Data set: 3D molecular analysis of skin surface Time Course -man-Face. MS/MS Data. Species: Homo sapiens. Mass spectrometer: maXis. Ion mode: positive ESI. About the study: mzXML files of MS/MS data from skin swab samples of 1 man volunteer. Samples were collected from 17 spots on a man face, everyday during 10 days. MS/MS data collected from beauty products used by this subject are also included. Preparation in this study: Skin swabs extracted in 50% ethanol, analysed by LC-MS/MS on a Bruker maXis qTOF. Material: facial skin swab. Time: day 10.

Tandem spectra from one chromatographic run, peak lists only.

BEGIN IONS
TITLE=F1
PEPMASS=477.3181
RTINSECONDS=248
251.1637 100
475.2487 59
249.1503 39
251.0704 36
169.1315 35
286.1839 32
205.0892 30
213.0954 30
188.1010 28
475.2998 28
129.0694 24
252.1659 24
342.1890 23
289.1477 22
445.2248 22
411.2443 21
363.2385 20
253.9896 19
323.2225 19
364.2064 19
160.0045 18
399.1853 18
349.1865 18
237.1193 17
201.0562 15
460.2325 15
261.1476 11
419.2380 11
475.6625 7
227.1764 7
END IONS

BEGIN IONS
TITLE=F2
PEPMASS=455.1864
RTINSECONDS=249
455.1899 100
453.2587 14
188.0709 11
424.1956 11
117.0725 11
252.0299 11
417.3043 10
416.1992 9
227.1883 9
337.7522 9
398.2512 9
435.2468 8
242.1318 8
378.2794 8
323.1329 8
420.2613 8
452.2189 7
452.2613 7
453.1251 7
226.9513 7
253.9007 7
265.1335 7
373.2408 7
295.1107 6
255.1200 6
237.1039 6
410.0704 6
440.2704 5
199.0630 5
298.2991 5
440.2286 5
417.2474 5
229.0761 4
452.6761 4
229.0972 3
453.5362 3
END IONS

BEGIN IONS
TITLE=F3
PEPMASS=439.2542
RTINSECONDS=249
437.2866 100
251.1635 90
437.2104 73
434.5096 69
301.6946 63
277.1718 58
211.1242 54
107.0874 49
173.0965 49
285.2182 49
415.1928 49
113.0590 48
315.7695 48
190.8240 47
436.7569 46
395.2422 42
437.2538 39
145.0253 38
380.9240 38
159.0392 37
367.1826 37
392.2053 36
257.1043 33
247.2062 32
395.1987 31
419.2663 31
400.2834 29
281.1356 26
225.0753 18
437.3894 13
339.8146 11
END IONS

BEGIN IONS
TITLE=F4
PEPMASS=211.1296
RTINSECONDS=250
211.1295 100
153.1290 69
175.1483 52
184.1178 47
178.1341 38
122.1088 36
154.0935 36
113.9857 35
131.9364 33
135.1194 31
209.1108 30
176.1447 29
109.1008 26
149.1359 25
197.1542 23
END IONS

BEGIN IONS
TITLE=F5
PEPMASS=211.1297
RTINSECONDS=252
211.1317 100
209.0817 39
209.1181 32
111.0071 26
119.0817 25
169.0822 24
195.1260 23
97.9901 22
194.1209 22
118.0415 21
177.1261 21
195.1010 21
147.8093 21
177.0519 20
136.1161 20
163.8770 20
162.9763 15
191.1431 14
195.8774 12
98.1103 9
193.1737 4
END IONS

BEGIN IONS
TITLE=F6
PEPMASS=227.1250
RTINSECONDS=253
227.1256 100
99.0489 11
225.2065 8
122.0581 8
225.1348 8
202.9937 7
182.9879 7
209.1535 6
207.1292 6
191.1457 6
193.1265 6
225.1139 4
END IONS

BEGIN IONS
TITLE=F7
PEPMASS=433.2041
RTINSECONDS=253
433.2074 100
431.2316 24
413.1916 20
399.1212 19
413.2186 19
417.2919 19
227.1299 18
243.1273 17
285.1071 17
217.1264 17
289.1034 16
319.1630 16
371.1095 16
112.0538 16
127.0760 16
173.0833 15
378.1901 15
389.1955 15
141.1660 15
155.0696 14
317.1279 14
208.1100 14
365.1980 14
414.1955 14
405.2240 13
327.9590 12
401.2274 12
226.9602 12
401.1955 12
431.2834 12
306.1704 11
311.2117 11
323.2615 11
171.1068 11
105.0723 10
END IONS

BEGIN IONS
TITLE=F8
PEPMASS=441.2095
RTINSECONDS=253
441.2062 100
439.2347 24
376.9832 20
400.9922 19
153.9427 16
239.0876 16
359.2284 15
97.1035 15
253.1875 15
395.1273 14
398.2191 14
438.2762 14
207.1578 13
189.1614 13
423.1752 13
351.2235 12
402.1329 12
424.2773 12
256.1700 12
303.1620 12
439.1933 11
436.1454 11
227.1191 10
245.8779 10
233.0604 10
375.8945 10
339.1397 10
294.1711 9
260.0839 8
385.2673 8
377.0414 4
315.7940 2
END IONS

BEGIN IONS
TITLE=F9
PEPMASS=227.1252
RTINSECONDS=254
227.1254 100
184.1150 13
82.0075 11
168.1362 10
108.0844 10
129.0919 10
147.0069 10
156.0364 9
193.1237 9
211.1269 9
209.1506 9
215.1133 9
156.9726 9
167.1389 8
200.1454 8
209.1851 8
199.1892 8
208.1559 8
191.1787 8
213.1503 7
147.1180 7
198.1765 6
213.0980 6
150.1340 6
225.1109 5
END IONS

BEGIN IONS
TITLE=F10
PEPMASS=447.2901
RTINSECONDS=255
447.2885 100
382.7594 18
75.8915 15
430.1227 15
262.1099 14
309.1622 14
132.1101 14
240.7523 13
344.0208 12
373.0944 12
101.9982 12
155.0708 12
217.1410 12
431.2657 12
445.2616 12
355.2934 12
295.2302 11
445.7073 10
237.0547 10
433.2090 10
89.9087 9
267.0989 9
241.0643 9
244.1178 9
444.3554 9
262.1486 8
185.1887 7
352.2126 6
428.2920 6
321.1679 5
437.0395 5
138.9331 4
433.4064 4
441.9128 4
284.2810 4
428.2137 3
END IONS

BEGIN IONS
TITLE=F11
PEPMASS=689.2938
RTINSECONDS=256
689.2963 100
519.5607 17
685.9626 16
217.1469 15
186.1053 13
578.7539 13
687.4699 13
520.1915 13
685.3789 13
535.5233 12
353.2032 11
201.0334 11
431.1348 11
181.0412 10
259.0930 10
473.7974 10
285.1274 10
576.3528 10
271.9085 9
313.1823 9
601.1838 9
457.4439 9
635.2319 9
637.2450 9
650.7658 9
334.1515 8
473.1997 8
540.1021 8
177.0916 8
286.1634 8
530.2994 8
485.1814 8
687.3603 8
391.1771 8
602.2482 7
687.2977 7
END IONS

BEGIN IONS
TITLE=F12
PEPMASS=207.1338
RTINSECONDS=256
125.9879 100
205.1318 98
173.1278 92
177.1525 70
109.1008 68
178.1207 68
164.0757 32
END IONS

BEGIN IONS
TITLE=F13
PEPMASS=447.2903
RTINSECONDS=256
447.2924 100
161.8678 34
433.2408 29
429.2153 23
217.1030 23
115.0463 22
139.1115 22
429.1245 20
431.2753 19
445.2370 19
282.1308 18
317.1714 17
444.3052 17
307.1917 17
391.1101 16
426.3666 16
444.2423 14
391.2164 14
433.2002 13
237.0639 11
295.7641 10
444.1752 10
251.1522 8
429.2483 8
184.9721 7
432.3299 6
444.3849 4
END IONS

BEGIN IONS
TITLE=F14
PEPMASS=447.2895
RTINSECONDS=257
447.2925 100
433.2111 45
243.1423 24
364.2250 22
351.1601 22
335.1745 17
406.6796 17
313.1998 16
259.0257 16
370.1975 16
155.0658 15
215.0637 15
369.1223 15
411.7970 15
247.0872 15
407.1775 14
427.1641 14
427.2670 14
428.3002 14
368.1784 14
391.2242 14
425.8940 14
430.2208 14
444.2421 14
127.0737 13
176.1498 13
206.9001 13
276.2016 13
396.9809 13
247.1310 13
313.7741 13
266.9916 12
379.2165 12
364.0731 11
262.1067 11
320.1522 10
END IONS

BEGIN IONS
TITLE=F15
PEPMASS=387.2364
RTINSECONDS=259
387.2416 100
352.7060 58
121.9637 50
265.1445 49
172.1185 45
171.1017 42
107.0524 41
385.2892 41
251.1550 39
384.2602 34
385.2069 33
285.0703 30
330.1941 29
385.2518 29
173.1174 28
252.0804 26
279.1800 22
319.1809 21
223.1296 12
END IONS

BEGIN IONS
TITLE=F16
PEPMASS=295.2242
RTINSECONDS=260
277.2123 100
278.2206 73
127.0761 66
241.2068 63
204.1896 61
189.1617 49
280.2387 47
109.1071 44
135.0778 44
100.0897 42
123.1116 41
137.0955 40
190.1676 40
293.1778 40
191.1762 39
259.1382 39
275.2039 38
179.1477 37
235.7330 37
249.2163 35
125.0982 34
171.1070 33
293.1451 33
209.1048 32
213.0983 32
123.0807 29
151.1112 29
163.1467 29
277.1686 29
83.9748 28
256.9194 27
292.2459 23
181.1592 10
END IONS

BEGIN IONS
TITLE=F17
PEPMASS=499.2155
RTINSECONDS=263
499.2153 100
495.9101 44
279.2100 40
469.1906 39
485.2993 38
150.0707 36
317.7141 35
435.1902 34
497.2256 34
408.2346 33
387.1253 32
391.2835 32
454.2655 31
111.0721 30
497.2850 29
111.0365 29
232.1256 29
247.0905 29
414.2281 26
463.2944 26
313.1823 25
437.1188 25
457.1887 25
347.2513 24
368.9657 24
180.0411 23
497.1741 23
322.8682 22
301.1348 21
445.1196 21
405.2482 20
443.2697 20
375.2159 19
395.2501 18
486.0888 17
363.9138 16
END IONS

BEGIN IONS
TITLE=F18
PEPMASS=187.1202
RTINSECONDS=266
187.1190 100
163.1186 24
170.0125 22
109.1025 22
78.0410 19
185.0371 18
126.9930 18
125.1003 16
144.0634 16
125.9879 14
185.1129 14
158.9563 10
96.0922 9
END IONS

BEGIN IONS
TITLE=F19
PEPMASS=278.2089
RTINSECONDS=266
149.0289 100
219.1736 72
261.1539 64
221.0800 58
147.1132 57
213.9211 54
149.8610 50
157.0500 41
211.1473 41
262.1165 41
135.8421 40
276.2248 40
187.1195 34
263.1551 32
261.1911 27
251.0828 25
260.7295 22
222.8859 12
END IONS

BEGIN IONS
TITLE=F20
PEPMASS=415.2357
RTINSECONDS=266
413.2672 100
413.2200 53
269.9593 38
415.2354 38
165.8806 36
380.2327 36
194.0626 34
277.2081 33
227.1372 33
368.1938 33
251.1932 32
413.3009 32
125.0959 28
269.0706 28
302.1925 24
329.0847 22
253.1432 21
302.3073 21
302.1164 19
412.2698 19
413.1796 19
368.8548 18
344.8780 16
163.0728 11
303.2314 11
305.3022 4
394.2259 4
END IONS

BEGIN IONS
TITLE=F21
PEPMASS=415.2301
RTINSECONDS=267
415.2300 100
227.1267 24
171.1094 21
257.1138 20
382.2691 19
229.1483 18
381.0248 17
132.0988 16
331.1821 15
397.2174 15
179.1022 15
161.0358 14
249.2130 14
91.0770 13
163.0728 13
229.1905 13
189.1122 13
228.1341 13
260.1513 13
283.2050 13
377.2232 12
272.1876 11
413.1882 11
298.2405 11
413.2522 10
308.0609 6
END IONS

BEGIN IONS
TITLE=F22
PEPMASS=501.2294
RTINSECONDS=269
501.2269 100
499.2161 18
488.4963 16
499.2774 14
415.3630 13
288.1533 12
283.0978 12
488.5711 11
191.1403 11
273.1011 11
428.1686 10
225.1289 10
273.1275 10
145.1020 10
298.1271 9
383.1802 9
441.4361 9
230.1286 9
362.9310 9
364.2669 9
477.2652 9
493.1968 9
261.1024 9
333.8132 9
300.7549 8
396.8105 8
499.2463 8
229.0851 8
293.2059 8
498.2707 8
499.1634 8
373.2675 7
495.5200 7
499.2702 7
220.0277 7
240.1259 7
END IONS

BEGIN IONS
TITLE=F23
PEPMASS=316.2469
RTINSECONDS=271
316.2443 100
254.2497 30
213.1272 29
278.1866 29
223.0940 25
109.0655 25
252.1974 22
187.1441 21
258.1841 20
298.2510 12
171.1486 12
273.1177 9
314.2435 9
234.1039 6
246.1154 6
287.1745 3
END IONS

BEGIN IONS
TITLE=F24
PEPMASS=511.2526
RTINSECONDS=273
511.2532 100
276.1455 38
279.8322 37
336.6812 34
491.9026 30
157.0674 28
433.2782 26
315.1190 26
259.1732 25
267.1153 25
456.0573 25
238.8724 24
251.1837 24
509.2059 22
475.0026 21
260.1032 21
475.2065 21
493.2809 21
375.1079 20
412.2820 20
489.3105 20
421.2083 19
493.1969 19
494.3246 19
323.0148 19
451.2375 19
301.0968 16
508.3843 16
491.1746 15
494.2405 15
265.0829 15
273.2163 14
449.2357 13
508.2946 13
409.0875 13
509.3116 12
END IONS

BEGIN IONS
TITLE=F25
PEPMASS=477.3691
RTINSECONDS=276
250.1779 100
475.2536 31
387.2363 24
353.2185 20
313.2142 20
137.0768 19
268.2030 18
155.1106 18
473.9061 18
438.2641 17
251.1810 17
159.0844 16
389.2823 16
234.0279 16
445.2710 16
459.2904 16
157.9518 15
444.2091 15
247.0812 14
403.3755 14
219.1019 14
421.3475 14
226.9544 13
361.1590 13
253.1181 13
280.2654 13
287.7280 12
339.0411 12
462.1687 11
475.1765 11
436.1126 10
369.6773 10
461.4202 5
409.2770 2
END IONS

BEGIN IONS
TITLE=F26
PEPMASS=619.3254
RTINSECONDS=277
619.3268 100
457.2757 72
568.7522 18
617.6133 17
458.2881 15
265.1380 14
347.0807 14
617.3512 14
165.0460 12
367.2321 12
313.2105 12
329.2400 12
177.1154 11
364.7229 11
414.7021 11
169.0460 11
203.0576 11
250.1911 11
345.1664 10
460.8814 10
338.3412 10
396.2003 10
223.1564 9
245.0797 9
365.0997 9
513.3010 9
337.2348 9
273.0518 9
391.1535 9
415.2333 9
456.8695 9
572.6272 9
214.1978 8
252.0488 8
340.2292 8
577.0794 8
END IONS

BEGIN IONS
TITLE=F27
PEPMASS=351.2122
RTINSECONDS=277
351.2077 100
349.2019 68
221.9835 44
349.1624 43
152.0962 42
241.2128 38
255.2344 38
239.1431 36
333.2026 32
349.2570 32
349.2309 31
240.1661 29
306.1740 29
271.2034 28
94.0661 27
226.1125 24
264.2798 24
265.0699 24
239.1001 23
152.8532 21
293.1753 21
333.3879 19
320.8971 18
327.9375 14
END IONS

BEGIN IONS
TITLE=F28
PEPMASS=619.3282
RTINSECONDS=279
619.3287 100
457.2838 30
365.1147 26
368.7556 18
606.3828 18
613.3691 17
342.2000 15
577.3140 15
204.0502 15
323.8418 15
616.3394 15
328.8610 14
591.0090 14
367.1788 13
250.1786 13
393.2190 13
526.0093 13
188.0137 13
409.1647 13
458.2746 13
485.2556 13
351.1753 12
390.2410 12
602.9276 12
617.4406 12
551.2698 12
555.4272 12
278.2099 10
538.2861 10
351.2051 10
475.0983 10
617.0499 10
617.2081 10
617.3317 10
563.3685 9
481.5143 9
END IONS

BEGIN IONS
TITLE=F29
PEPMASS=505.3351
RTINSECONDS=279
505.3328 100
309.1205 20
110.0697 18
217.0738 16
458.2491 16
281.1690 16
279.1418 15
361.2346 15
419.9187 15
502.2641 15
502.4604 15
278.1812 14
214.1163 14
317.0511 14
276.1588 13
240.8174 13
417.2679 13
408.8784 13
415.2091 13
227.0593 12
213.1331 12
309.2465 12
179.0730 12
277.1818 12
483.0878 11
221.0801 11
277.1519 11
392.1463 11
381.1611 11
489.2799 11
260.1258 10
462.3441 10
485.2994 10
251.1839 9
435.1779 9
250.0685 9
END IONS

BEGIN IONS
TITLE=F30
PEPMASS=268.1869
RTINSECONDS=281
268.1862 100
205.1885 51
214.1716 50
130.0231 46
215.1747 44
266.2352 42
229.2237 41
153.0920 40
230.0652 40
203.1073 38
107.0833 37
253.2161 37
111.0406 35
248.1333 33
250.1707 31
203.0676 30
262.0746 27
END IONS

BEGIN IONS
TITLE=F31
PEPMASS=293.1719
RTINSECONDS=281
293.1721 100
235.1352 63
111.0814 46
216.0309 46
177.0851 44
278.2514 39
183.1134 38
123.0387 35
237.1374 32
251.2026 32
275.1970 32
291.1998 32
179.1048 31
271.1607 31
183.0956 28
236.9046 27
270.0868 27
134.0710 25
226.9122 25
289.6959 24
259.2083 23
236.1271 23
198.0000 20
226.9572 20
119.0078 19
243.0492 5
END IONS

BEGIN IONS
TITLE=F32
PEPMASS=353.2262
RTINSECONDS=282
353.2307 100
351.2154 66
335.2124 59
293.1727 57
299.1830 45
308.2810 40
296.8706 37
135.0800 36
317.1820 34
341.9052 31
124.9734 31
337.2583 31
224.8154 30
212.9238 29
298.1476 29
351.1705 25
249.1375 24
280.0024 22
197.0769 22
235.1372 22
261.1506 21
84.9717 19
287.1642 18
328.9943 16
331.1095 16
217.1058 11
339.1323 10
350.8953 10
348.8924 7
END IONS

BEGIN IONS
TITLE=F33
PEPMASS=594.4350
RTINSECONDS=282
324.2527 100
554.1423 47
293.1710 47
311.0127 46
291.1680 43
323.1542 42
416.1664 41
153.0919 37
261.1024 37
325.2565 37
134.9967 36
559.1291 36
255.2343 36
322.8823 33
265.1476 31
310.2656 30
240.0950 29
302.2686 29
592.4609 29
321.8960 28
326.2708 28
355.2222 28
421.2122 28
402.1967 27
323.1971 26
421.2408 25
591.3549 25
93.9947 25
109.0633 24
375.2041 24
393.2502 24
419.2498 24
500.3029 24
408.2907 23
489.2971 23
549.3550 23
END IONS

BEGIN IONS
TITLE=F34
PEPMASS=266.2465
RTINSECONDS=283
266.2486 100
110.0634 22
226.1126 22
246.2278 21
121.1014 20
264.1311 19
247.1311 16
201.0645 15
236.2312 13
247.2344 12
106.0662 11
238.2545 11
263.8013 10
261.8041 9
250.1912 8
END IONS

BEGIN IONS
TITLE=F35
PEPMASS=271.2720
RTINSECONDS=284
271.2746 100
240.2319 72
254.2450 18
241.2348 16
87.9046 15
217.1588 12
239.1248 12
209.1911 11
149.1310 10
260.1515 10
196.1672 10
212.0622 10
186.1570 9
217.8633 9
149.0873 9
242.7330 9
255.2440 9
137.0907 8
243.2263 8
269.1360 8
211.1358 8
87.1151 7
223.0702 7
269.1653 6
177.1605 5
229.2231 4
196.1979 4
243.2946 4
126.9437 3
END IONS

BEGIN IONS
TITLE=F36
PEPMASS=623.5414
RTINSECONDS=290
323.2661 100
262.2116 26
324.2690 22
621.8649 21
325.2761 15
620.8281 14
124.0918 13
425.1596 13
479.2939 12
173.0652 12
308.2473 12
307.0246 12
323.2154 11
326.2137 11
540.0933 11
543.3637 11
109.0448 11
236.1033 11
269.2438 11
365.1833 11
262.0619 10
293.1312 10
263.2047 10
425.2212 10
146.8720 10
334.2104 10
123.0630 10
487.2746 10
608.9490 10
159.0619 9
241.9183 9
133.0568 9
241.2470 9
583.2880 9
612.8007 9
555.0944 8
END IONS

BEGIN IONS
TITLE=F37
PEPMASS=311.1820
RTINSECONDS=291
311.1836 100
309.2238 30
240.1385 21
290.7473 20
291.1725 20
293.0766 18
249.2275 18
113.0971 17
275.2104 17
309.2094 17
303.2281 16
309.1434 16
199.0996 16
232.1470 15
266.1535 14
235.1314 14
101.0557 13
309.1688 13
181.9288 13
115.0400 12
214.1630 11
287.0768 11
309.2041 11
216.1277 10
217.1588 10
277.2098 10
229.7786 10
172.1708 8
307.1780 7
END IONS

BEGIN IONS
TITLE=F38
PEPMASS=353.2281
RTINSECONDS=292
353.2305 100
351.2131 28
285.1646 24
345.2368 16
351.1716 15
207.1752 14
325.6674 14
351.2500 14
156.0714 13
113.0569 12
264.3221 11
139.0365 11
329.3268 11
242.1412 9
178.9985 9
204.0928 8
303.0930 8
143.0833 8
293.1686 8
336.2324 7
151.9565 7
312.1935 7
243.1333 7
281.2692 5
END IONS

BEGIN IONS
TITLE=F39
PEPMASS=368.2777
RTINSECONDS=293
368.2799 100
350.2607 57
200.1427 36
230.1679 36
299.1924 35
305.1754 34
175.0317 34
105.0663 30
195.1038 28
153.0452 28
205.0835 28
285.1342 28
109.1008 27
124.0364 26
351.2647 25
302.2169 23
135.1148 21
276.2084 21
123.1204 21
365.2896 20
223.1624 18
366.2831 17
296.6993 9
334.9015 3
END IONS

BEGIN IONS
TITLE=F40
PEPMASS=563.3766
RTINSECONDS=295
563.3773 100
171.1370 46
551.9661 26
560.6600 24
520.2870 20
227.1283 20
558.8612 20
173.0624 19
285.0367 19
107.9749 19
219.1430 19
237.1069 19
465.1727 18
280.2019 18
276.2018 16
375.2159 16
345.1701 16
356.2735 16
363.2193 16
97.0251 15
293.1617 15
335.1383 15
323.2617 15
365.2059 15
499.1598 15
517.0732 15
391.1929 14
415.2496 14
433.2244 14
345.1997 14
259.1316 14
553.5477 14
373.1946 13
467.0591 13
561.3255 13
312.2391 13
END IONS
